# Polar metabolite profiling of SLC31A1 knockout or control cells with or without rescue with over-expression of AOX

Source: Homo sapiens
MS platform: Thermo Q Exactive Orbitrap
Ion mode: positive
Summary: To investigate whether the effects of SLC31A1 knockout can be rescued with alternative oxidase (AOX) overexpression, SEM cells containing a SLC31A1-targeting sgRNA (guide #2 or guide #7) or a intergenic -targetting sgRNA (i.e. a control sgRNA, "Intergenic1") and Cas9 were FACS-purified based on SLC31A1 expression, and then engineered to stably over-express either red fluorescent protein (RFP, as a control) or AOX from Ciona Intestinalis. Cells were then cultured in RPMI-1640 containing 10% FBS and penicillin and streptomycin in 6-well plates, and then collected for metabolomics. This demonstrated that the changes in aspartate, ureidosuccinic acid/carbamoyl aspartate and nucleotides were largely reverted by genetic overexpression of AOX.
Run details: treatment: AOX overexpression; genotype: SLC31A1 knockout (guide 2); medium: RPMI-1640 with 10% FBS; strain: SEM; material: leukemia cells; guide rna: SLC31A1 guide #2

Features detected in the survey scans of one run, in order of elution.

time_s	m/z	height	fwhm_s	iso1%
532	318.080	9.8e4	25	-
532	205.082	8.9e4	18	-
532	233.113	8.0e4	19	-
532	213.039	7.4e4	27	-
532	638.132	6.4e4	15	-
533	532.088	3.4e5	13	-
533	156.029	1.9e5	18	-
533	370.051	1.7e5	13	-
533	270.054	1.7e5	24	-
533	171.055	8.5e4	7	-
533	87.016	8.3e4	6	-
533	567.050	7.6e4	12	-
533	279.049	7.5e4	10	-
535	255.017	2.4e5	21	-
535	248.035	1.8e5	10	-
535	164.055	1.8e5	37	-
535	435.018	1.8e5	19	-
535	97.027	1.5e5	15	-
535	112.023	1.3e5	15	-
535	320.097	9.9e4	34	-
535	450.104	9.3e4	34	-
535	126.055	7.2e4	31	-
536	324.091	2.9e5	40	-
536	347.096	2.6e5	43	-
536	400.143	1.9e5	31	-
536	431.078	1.6e5	45	-
536	442.117	1.5e5	15	-
536	386.091	1.3e5	13	-
536	176.055	1.2e5	30	-
536	410.072	1.0e5	27	-
536	351.055	9.1e4	19	-
536	329.145	9.0e4	12	-
536	395.026	8.6e4	15	-
536	412.088	8.3e4	15	-
536	447.073	7.9e4	28	-
536	322.095	7.9e4	12	-
536	317.085	7.3e4	21	-
536	376.066	7.1e4	18	-
536	337.073	6.7e4	7	-
537	131.047	3.5e5	7	-
